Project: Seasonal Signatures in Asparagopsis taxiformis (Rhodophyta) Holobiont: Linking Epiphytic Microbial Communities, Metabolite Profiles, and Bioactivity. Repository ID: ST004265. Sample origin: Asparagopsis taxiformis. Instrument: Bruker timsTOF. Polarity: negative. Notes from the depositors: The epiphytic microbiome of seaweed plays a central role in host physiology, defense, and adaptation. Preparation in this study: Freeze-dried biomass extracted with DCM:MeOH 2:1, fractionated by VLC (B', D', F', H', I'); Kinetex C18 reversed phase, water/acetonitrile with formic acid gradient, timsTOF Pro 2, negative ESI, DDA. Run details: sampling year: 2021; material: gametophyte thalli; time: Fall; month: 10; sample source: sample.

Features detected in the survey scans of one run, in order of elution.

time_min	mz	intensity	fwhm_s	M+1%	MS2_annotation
0.50	103.0037	2.1e4	7	-
0.50	210.0079	1.7e4	7	-
0.50	102.9568	1.7e4	9	-
0.50	543.1704	1.4e4	7	-
0.50	587.1203	1.3e4	7	-
0.50	589.1923	1.2e4	9	-
0.50	589.1182	1.1e4	7	-
0.50	146.9062	9.8e3	9	-
0.50	208.9092	9.7e3	6	-
0.50	357.0570	9.5e3	7	-
0.50	148.9042	9.2e3	9	-
0.50	130.0623	9.2e3	7	-
0.50	166.0179	8.9e3	7	-
0.50	669.1224	8.3e3	6	-
0.50	693.1678	8.1e3	7	-
0.50	363.0023	7.8e3	7	-
0.50	408.9495	7.2e3	7	-
0.50	669.0465	7.2e3	7	-
0.50	379.0913	7.0e3	11	-
0.50	325.1010	5.5e3	9	-
0.50	156.9909	5.4e3	11	-
0.50	671.1934	5.4e3	7	-
0.50	726.9970	5.3e3	7	-
0.50	129.0195	5.3e3	7	-
0.50	748.9819	5.2e3	7	-
0.50	671.1198	5.0e3	7	-
0.50	472.9026	4.9e3	9	-
0.50	200.8818	4.4e3	7	-
0.50	452.9996	4.3e3	9	-
0.50	496.9494	4.2e3	9	-
0.50	116.0719	3.5e3	9	-
0.50	206.0098	3.4e3	7	-
0.50	426.9566	3.3e3	9	-
0.50	238.9943	3.3e3	9	-
0.53	417.0870	6.1e4	9	28
0.53	311.0399	6.1e4	9	21
0.53	299.0987	4.1e4	16	-
0.53	220.8292	3.3e4	7	-
0.53	565.1447	2.9e4	9	28
0.53	477.0962	2.6e4	9	42
0.53	283.0290	2.4e4	13	19
0.53	529.1633	2.3e4	7	32
0.53	356.9878	2.2e4	7	-
0.53	499.0896	2.1e4	9	28
0.53	354.9899	2.0e4	7	-
0.53	393.0429	1.9e4	11	32
0.53	198.8842	1.3e4	9	-
0.53	453.0536	1.3e4	9	-
0.53	611.0914	1.3e4	7	-
0.53	414.9456	1.2e4	9	-
0.53	609.0932	1.2e4	7	-
0.53	475.0454	1.1e4	11	-
0.53	368.9988	1.1e4	9	-
0.53	559.0982	9.9e3	8	53
0.53	438.9896	9.6e3	11	-
0.53	130.0875	9.1e3	7	-
0.53	370.9964	8.8e3	11	-
0.53	455.0499	8.6e3	8	-
0.53	611.1647	8.4e3	7	-
0.53	196.8864	8.3e3	11	-
0.53	258.9842	8.2e3	11	-
0.53	436.9916	8.0e3	9	-
0.53	412.9479	7.9e3	7	-
0.53	499.0002	6.9e3	6	-
0.53	182.9378	6.8e3	9	-
0.53	463.0805	6.3e3	9	-
0.53	477.0430	6.0e3	11	-
0.53	625.0953	5.7e3	7	-
0.53	485.0727	5.3e3	11	-
0.53	451.0026	4.8e3	9	-
0.53	365.0316	4.7e3	11	-
0.53	667.0508	4.6e3	7	-
0.53	315.0343	4.3e3	6	-
0.53	535.0539	4.3e3	8	-
0.53	520.9927	3.9e3	9	-
0.53	464.0833	3.5e3	8	-
0.53	379.0271	3.5e3	8	-
0.53	288.9852	3.4e3	11	-
0.53	469.0314	3.4e3	9	-
0.53	184.9357	3.3e3	9	-
0.53	657.0744	3.1e3	8	-
0.53	170.9788	3.1e3	9	-
0.53	461.0266	2.8e3	8	-
0.53	465.0788	2.8e3	8	-
0.56	335.0841	1.3e5	11	25
0.56	176.9812	5.0e4	11	16
0.56	343.0376	4.7e4	12	36
0.56	321.0684	1.8e4	13	32
0.56	318.9935	1.4e4	9	29
0.56	192.9589	1.3e4	9	-
0.56	222.9286	1.2e4	9	-
0.56	403.0711	1.1e4	13	-
0.56	206.9824	1.1e4	9	-
0.56	220.9306	1.1e4	11	-
0.56	162.9653	9.7e3	13	-
0.56	276.9828	6.2e3	7	-
0.56	134.9707	6.1e3	7	-
0.56	493.0744	5.7e3	9	-
0.56	269.0131	5.6e3	14	-
0.56	411.0833	5.3e3	11	-
0.56	194.9563	5.2e3	7	-
0.56	294.9490	4.7e3	11	-
0.56	364.9405	4.6e3	9	-
0.56	304.9772	4.5e3	13	-
0.56	236.9081	4.4e3	7	-
0.56	164.9627	4.2e3	13	-
0.56	238.9062	4.1e3	7	-
0.56	575.0762	4.1e3	7	-
0.56	362.9422	3.9e3	8	-
0.56	278.9801	3.9e3	7	-
0.56	425.0409	3.6e3	7	-
0.56	433.0632	2.7e3	9	-
0.60	201.0257	4.0e5	15	18
0.60	187.0100	5.3e4	13	19
0.60	159.0151	2.8e4	14	15
0.60	157.0357	2.1e4	18	17
0.60	359.0149	1.8e4	13	24
0.60	329.0218	1.4e4	16	34
0.60	301.0271	1.2e4	13	-
0.60	344.9996	5.8e3	9	-
0.60	275.0749	5.1e3	9	-
0.60	303.0249	4.3e3	11	-
0.60	302.0284	4.3e3	11	-
0.60	206.7894	4.3e3	16	-
0.60	351.0617	3.9e3	10	-
0.60	129.0044	3.6e3	14	-
0.60	241.0186	3.3e3	9	-
0.63	217.0032	1.3e5	18	7
0.63	143.0201	2.3e4	16	-
0.63	174.9925	1.9e4	19	-
0.63	202.9877	1.7e4	14	-
0.63	144.9994	4.0e3	10	-
0.63	134.8946	3.3e3	9	-
0.63	315.0064	2.7e3	17	-
0.66	317.0044	5.6e3	11	-
0.66	172.9942	4.4e3	18	-
0.66	220.9958	2.9e3	17	-
0.66	132.9826	2.8e3	45	-
0.66	115.0250	2.8e3	16	-
0.68	173.0132	4.3e3	22	-
0.68	160.9768	2.9e3	11	-
0.68	374.9925	2.8e3	14	-
0.74	142.9172	3.3e3	19	-
0.76	140.9192	2.9e3	30	-
2.95	176.9361	4.4e3	138	-
3.67	141.0169	4.9e3	228	-
4.20	222.9150	3.7e3	289	-
4.29	420.1872	3.6e3	6	-
4.41	328.8798	3.1e3	191	-
4.51	194.9059	4.4e3	131	-
4.53	394.8507	2.7e3	108	-
4.79	414.6832	6.5e3	11	-
4.79	416.6811	5.1e3	10	-
4.80	412.6848	4.6e3	12	-
5.15	285.2075	2.5e3	17	-
5.29	261.0595	3.7e3	28	-
5.33	239.0777	2.3e4	32	16
5.33	221.0671	3.9e3	30	-
5.42	418.1998	1.1e5	8	24
5.42	440.1817	6.7e3	9	27
5.42	480.1734	2.7e3	8	-
5.44	309.1712	3.2e3	11	-
5.46	157.1235	4.8e3	11	-
5.49	293.1761	1.3e5	6	16	C17H25O4-
5.49	236.1056	4.1e4	6	14
5.49	221.1546	2.4e4	6	13
5.49	220.1469	9.6e3	6	-
5.49	315.1580	7.5e3	6	-
5.49	355.1505	3.8e3	6	-
5.49	461.1149	2.9e3	6	-
5.56	283.1920	3.9e3	7	-
5.60	536.5841	4.4e3	25	-
5.61	540.5802	2.5e4	25	7
5.63	538.5824	1.8e4	25	-
5.65	544.5766	4.5e3	24	-
5.84	416.8419	2.6e3	81	-
5.94	255.1969	6.4e3	7	-
5.97	350.8703	2.8e3	92	-
5.99	334.8965	1.2e4	69	-
5.99	144.9755	3.1e3	68	-
6.06	228.9319	1.4e4	143	-
6.06	400.8680	8.9e3	67	-
6.06	310.8777	3.1e3	74	-
6.08	206.9500	9.5e3	140	-
6.08	312.9142	5.7e3	87	-
6.08	171.1389	5.1e3	8	-
6.08	100.9857	4.2e3	176	-
6.08	341.2332	2.7e3	7	-
6.11	294.9039	1.0e4	101	-
6.11	209.1548	3.8e3	9	-
6.13	440.8603	4.5e3	66	-
6.15	188.9394	2.2e4	161	-
6.18	204.9133	3.7e3	142	-
6.18	162.9601	3.2e3	142	-
6.21	277.1446	2.9e3	7	-
6.23	206.1547	6.3e3	7	-
6.23	269.2118	4.0e3	7	-
6.29	235.1212	3.1e4	7	14
6.29	221.1545	1.6e4	7	17
6.29	292.1918	1.1e4	7	-
